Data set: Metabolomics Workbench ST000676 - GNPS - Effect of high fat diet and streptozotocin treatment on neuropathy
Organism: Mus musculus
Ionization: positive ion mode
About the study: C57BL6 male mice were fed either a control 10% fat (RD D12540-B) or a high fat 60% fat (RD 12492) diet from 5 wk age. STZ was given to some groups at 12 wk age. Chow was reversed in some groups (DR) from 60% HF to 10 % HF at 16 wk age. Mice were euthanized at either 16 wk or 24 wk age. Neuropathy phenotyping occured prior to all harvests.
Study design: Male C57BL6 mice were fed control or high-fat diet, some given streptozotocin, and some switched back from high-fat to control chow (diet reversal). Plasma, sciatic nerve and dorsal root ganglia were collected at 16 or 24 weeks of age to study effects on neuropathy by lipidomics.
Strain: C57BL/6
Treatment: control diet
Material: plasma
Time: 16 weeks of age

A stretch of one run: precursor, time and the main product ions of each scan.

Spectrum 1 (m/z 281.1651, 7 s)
MINOR, below 10%:
206.0875 205.0843 121.0257 122.0306 123.0341 57.0709
MAJOR, above 10% of base peak:
151.0272 150.0252 149.0220 281.1635 207.0912

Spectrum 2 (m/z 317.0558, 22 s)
MINOR, below 10%:
166.9494 213.0438 80.9472 198.8599 271.0482 152.9725 114.8916 82.9447 258.8198
MAJOR, above 10% of base peak:
136.9389 218.9424 317.0530 234.9169 256.9831

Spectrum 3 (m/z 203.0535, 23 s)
MINOR, below 10%:
104.9907 96.9205 136.9357
MAJOR, above 10% of base peak:
120.9641 203.0497

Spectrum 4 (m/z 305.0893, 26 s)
MINOR, below 10%:
222.9906 261.1017 140.9359 223.1398 138.9385 207.0140 222.9478 112.8925 207.0509 260.9542 164.9883 245.1042
MAJOR, above 10% of base peak:
305.0858 120.9768

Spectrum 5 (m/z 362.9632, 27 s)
MINOR, below 10%:
302.0206 280.9562 166.9477 114.8922 258.0284 199.0709 218.9405 264.9283 303.1335
MAJOR, above 10% of base peak:
136.9389 303.0500 346.0175 362.9626 198.9549

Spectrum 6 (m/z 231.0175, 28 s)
MINOR, below 10%:
214.1584 105.0274 214.0875 214.1112 196.1346 149.0146 112.8949 172.0955 81.0668 114.8867 187.0307 182.1029
MAJOR, above 10% of base peak:
231.0183 198.1276

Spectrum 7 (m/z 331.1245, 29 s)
MINOR, below 10%:
314.1476 269.0471
MAJOR, above 10% of base peak:
271.1027 104.9920 331.1248

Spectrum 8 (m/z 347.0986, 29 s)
MINOR, below 10%:
303.0331
MAJOR, above 10% of base peak:
120.9658 287.0770 347.0982

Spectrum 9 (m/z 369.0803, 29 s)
MINOR, below 10%:
287.1261 287.0928 309.0566 279.0078 112.8952 120.9659 287.1591 333.1292 351.0801 301.1446 237.0264 307.1302 270.9692
MAJOR, above 10% of base peak:
369.0821

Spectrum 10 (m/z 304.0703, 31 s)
MINOR, below 10%:
157.0583 269.2077 227.1386 249.1222 113.0581 287.0752 251.1972 269.1526 91.0528 78.0534 212.2332 223.1682
MAJOR, above 10% of base peak:
304.0693 244.1654

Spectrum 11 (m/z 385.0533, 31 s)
MINOR, below 10%:
303.1213 325.1095 317.1128 303.0970 367.9929 325.1599 195.0054 367.1709 266.0922 287.0780
MAJOR, above 10% of base peak:
385.0531 303.0515 136.9401 325.0346

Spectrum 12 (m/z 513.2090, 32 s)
MINOR, below 10%:
453.2657 439.1994 184.0732 287.0394 439.2234 451.0744 451.0051 495.3263
MAJOR, above 10% of base peak:
453.1685 287.0770 455.1693 287.1582 513.2076 437.1939

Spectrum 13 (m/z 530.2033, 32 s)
MINOR, below 10%:
303.1311 513.3572 114.8919 470.2365 303.0475 249.1261 266.1437 469.2280 417.2159
MAJOR, above 10% of base peak:
454.1708 304.0710 456.1719 530.2040 304.1326

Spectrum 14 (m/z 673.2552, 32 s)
MINOR, below 10%:
437.1919 447.1275 447.1736 447.1021 455.1681 447.2024 611.0322 287.1639 343.0084 427.1456
MAJOR, above 10% of base peak:
425.1386 673.2537 409.1637 453.1703

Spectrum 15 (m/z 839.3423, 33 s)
MINOR, below 10%:
451.7305
MAJOR, above 10% of base peak:
453.1681 425.1367 839.3448

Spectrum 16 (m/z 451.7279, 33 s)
MAJOR, above 10% of base peak:
435.1698 351.0864 392.0602 228.9957 434.1618 159.0756 435.2065 332.1440 417.3050 434.2119 433.9413 415.3313 397.3064 379.1068

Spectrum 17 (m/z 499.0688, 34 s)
MINOR, below 10%:
59.0623 439.2030 273.1096 366.0274 464.3471 440.1816 338.0295 273.1455 261.1299
MAJOR, above 10% of base peak:
425.1387 499.0754 112.8944 273.0693 481.1678

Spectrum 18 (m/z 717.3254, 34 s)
MINOR, below 10%:
455.1702 491.1330
MAJOR, above 10% of base peak:
453.1679 437.1957 439.1980 438.1978

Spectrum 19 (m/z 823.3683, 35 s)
MINOR, below 10%:
453.1643
MAJOR, above 10% of base peak:
437.1939 823.3685 409.1626

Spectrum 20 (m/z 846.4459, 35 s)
MINOR, below 10%:
135.0798 397.2005 295.1174 413.8932 430.8666
MAJOR, above 10% of base peak:
415.2106 432.2374 846.4429 119.0848 281.1379

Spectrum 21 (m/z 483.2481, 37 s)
MINOR, below 10%:
425.1324 423.0796 135.0802 388.1926 410.1344 332.1418 434.1515 281.1360 423.2349
MAJOR, above 10% of base peak:
483.2508 415.2110 69.0458 466.1873 119.0856

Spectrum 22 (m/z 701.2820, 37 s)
MINOR, below 10%:
581.2483 455.1628 287.1604 454.1654 287.2779 455.1850 286.2804 475.1466 438.2044 286.3017 641.1152
MAJOR, above 10% of base peak:
453.1689 437.1955 701.2864

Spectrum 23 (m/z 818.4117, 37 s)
MINOR, below 10%:
119.0850 281.1379 135.0788 267.1231 295.1166 397.2028 105.0690
MAJOR, above 10% of base peak:
415.2121 432.2385 818.4150 387.1806 404.2070

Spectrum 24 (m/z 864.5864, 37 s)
MAJOR, above 10% of base peak:
453.1684 415.2131 416.2135 454.1761 417.2153 432.2429 431.2089 434.2394 433.2186 432.2262 450.2339 437.1916 281.1417 450.2774

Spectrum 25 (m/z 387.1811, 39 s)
MINOR, below 10%:
267.1218 275.0680 281.1052 147.0624 119.0478 133.0642 129.0553 369.1682 93.0682
MAJOR, above 10% of base peak:
387.1858 105.0692 331.1316 175.0143 121.0643

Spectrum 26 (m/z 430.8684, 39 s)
MINOR, below 10%:
119.0838 135.0807 151.0775 105.0714 415.2090 147.0647 280.1322 120.0893 396.2766 281.1420
MAJOR, above 10% of base peak:
133.0635 297.1316 414.1962 279.1221

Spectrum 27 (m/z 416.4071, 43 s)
MINOR, below 10%:
282.1420 107.0856 133.0643 281.1385 91.0547 398.2056 296.1208 134.0672 108.0884 117.0694
MAJOR, above 10% of base peak:
119.0852 120.0884 135.0802 136.0832

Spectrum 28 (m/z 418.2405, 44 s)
MINOR, below 10%:
133.0640 267.1210 284.1450 249.1126 122.0952 137.0854 401.1999 283.1456 107.0836
MAJOR, above 10% of base peak:
119.0851 120.0881 121.0917 135.0780 136.0830

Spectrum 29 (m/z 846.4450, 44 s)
MINOR, below 10%:
135.0800 397.2027 295.1183 413.8954
MAJOR, above 10% of base peak:
415.2123 432.2391 846.4465 281.1391 119.0852

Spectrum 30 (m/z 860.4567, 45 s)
MINOR, below 10%:
119.0850 473.2628 445.2473 133.1000 798.1759 281.1362 295.1555 437.1979 135.0790
MAJOR, above 10% of base peak:
429.2274 446.2544 415.2121 432.2395 474.2716
